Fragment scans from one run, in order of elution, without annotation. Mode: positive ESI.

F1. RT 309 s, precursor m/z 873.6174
strong (>30%): 147.1165 207.0984 350.9975 481.1239 488.2730 490.2535 502.2878 507.1289 523.4063 531.2103

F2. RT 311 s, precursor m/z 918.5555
strong (>30%): 231.0988 311.1510 321.9409 339.1096 357.1175 375.2221 377.2368 406.3326 442.1639 489.6986

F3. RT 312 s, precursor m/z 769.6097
strong (>30%): 375.2162 377.2299 415.2563 417.2252 418.2274 697.5374 751.5709
medium (5-30%): 219.0981 378.2397 715.5527

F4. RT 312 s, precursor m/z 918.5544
strong (>30%): 160.1199 275.1346 297.1290 357.1169 437.3154 443.1547 446.8833 477.3665 790.0094 808.5159

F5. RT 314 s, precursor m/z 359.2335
strong (>30%): 129.0725 141.0700 248.1365 253.1588 271.1307 279.1713 301.1723 329.1693 341.2131 357.2037

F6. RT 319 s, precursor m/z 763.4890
strong (>30%): 393.2245
medium (5-30%): 205.0842 234.1572 329.1704 347.1832 359.2173 394.2263
weak (<5%): 307.1497 360.2225 375.2133

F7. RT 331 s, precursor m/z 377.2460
strong (>30%): 234.1573 235.1308 236.1351 290.1850 291.1595 375.2148
medium (5-30%): 187.0739 189.0906 289.1761 301.1787

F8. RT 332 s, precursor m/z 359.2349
strong (>30%): 143.0847 155.0831 159.0805 253.1467 254.0632 314.1863 357.1998 357.2698
medium (5-30%): 245.1111 252.1418

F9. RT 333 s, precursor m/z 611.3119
strong (>30%): 465.2322 466.2343 494.2656 538.2561 565.2817 567.2948 568.2948
medium (5-30%): 507.2775 539.2593 552.2695

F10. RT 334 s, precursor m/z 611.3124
strong (>30%): 421.2382 465.2274 466.2313 538.2579 539.2619 567.2960 568.2979
medium (5-30%): 467.2388 565.2842 566.2852

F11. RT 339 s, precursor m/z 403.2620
strong (>30%): 219.0989 274.1541 401.2350
medium (5-30%): 128.1105 220.1104 249.1445 259.1331 271.1666 315.1553 385.2299

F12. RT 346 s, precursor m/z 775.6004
strong (>30%): 429.2712
medium (5-30%): 135.0785 235.1345 263.1667 287.0989 329.1673 338.2739 363.1842 421.2346 706.5808

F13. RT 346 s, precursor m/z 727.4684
strong (>30%): 329.1720 375.2155
medium (5-30%): 263.1706 317.1616 330.1732 331.1878 361.2333 362.2407 376.2174 377.2350

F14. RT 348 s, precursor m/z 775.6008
strong (>30%): 427.2550 429.2702
medium (5-30%): 149.0403 233.9765 262.1767 353.1714 383.2205 395.2361 430.2747 591.2712

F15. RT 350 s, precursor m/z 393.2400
strong (>30%): 223.1297 235.1324 249.1454 275.1618 347.1803 359.2178 361.2344
medium (5-30%): 234.1575 236.1372 263.1627

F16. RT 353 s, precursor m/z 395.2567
strong (>30%): 235.1308 249.1461 361.2358
medium (5-30%): 223.1299 236.1344 250.1523 307.1511 359.2187 362.2346 378.2319

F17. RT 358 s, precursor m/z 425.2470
strong (>30%): 133.1017 240.8964 243.1344 288.9192 291.1557 324.1703 325.1509 356.1879 386.1516 423.2245

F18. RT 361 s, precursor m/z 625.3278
strong (>30%): 465.2270 466.2405 537.2460 538.2565 539.2598 554.2775 579.2888 581.3120 582.3199 623.2491

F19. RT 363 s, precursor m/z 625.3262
strong (>30%): 494.2694 537.2534 538.2607 539.2570 551.2647 553.2850 579.2969 581.3115 582.3105
medium (5-30%): 465.2265

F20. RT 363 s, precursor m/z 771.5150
strong (>30%): 165.8701 169.1251 271.1674 290.1856 391.2121 419.2416 429.2691 430.2663 449.0417 669.1989

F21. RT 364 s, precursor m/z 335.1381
strong (>30%): 125.0971 206.1292 223.1272 236.1272 247.1296 256.3087 258.2802 291.1918 319.2264 333.2082

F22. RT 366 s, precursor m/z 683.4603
strong (>30%): 167.0433 183.0986 261.0441 358.2278 359.2253 361.2379 375.2144 563.4578 598.3373 601.6808

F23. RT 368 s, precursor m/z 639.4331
strong (>30%): 223.1363 243.1252 358.2357 359.2375 361.2338 463.2605 465.2254 561.0942
medium (5-30%): 128.9521 204.9323

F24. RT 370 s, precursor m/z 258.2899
strong (>30%): 119.0801 123.0801 131.0846 135.1155 140.1033 189.1608 191.1465 243.1281 256.2648 256.3017

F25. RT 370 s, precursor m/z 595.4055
strong (>30%): 155.0660 228.1183 336.1257 387.2627 395.2680 400.2641 413.2698 431.1229 471.4760 499.6033

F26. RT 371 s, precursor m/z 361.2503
strong (>30%): 359.2191
medium (5-30%): 158.9641 189.0907 191.0666 201.1293 235.1339 287.1955 300.2070 317.1532 331.2377

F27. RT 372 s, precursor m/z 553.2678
strong (>30%): 551.3566
medium (5-30%): 296.1185 307.2288 436.2110 453.2296 465.1930 475.2834 481.2623 509.2400 525.2423

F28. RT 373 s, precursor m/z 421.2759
strong (>30%): 263.1610 317.2085
medium (5-30%): 179.0685 180.0711 233.1134 264.1640 287.1633 318.2088 375.2126 385.2343

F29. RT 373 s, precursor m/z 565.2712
strong (>30%): 343.2189 494.2201 508.2334 521.2177 522.2184 536.2426 538.2490 549.2537 550.2171 551.2247

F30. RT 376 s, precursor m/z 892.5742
strong (>30%): 226.9555 229.1158 256.0897 309.1566 400.2118 468.1697 699.3128 777.4761 823.5019 890.5144

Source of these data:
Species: Cyanobacteria
Instrument: maXis
Preparation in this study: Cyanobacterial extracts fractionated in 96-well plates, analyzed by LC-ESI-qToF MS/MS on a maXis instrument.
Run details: method: LC-ESI-qToF MS/MS, maXis
Data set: Cyanobacteria
Accession: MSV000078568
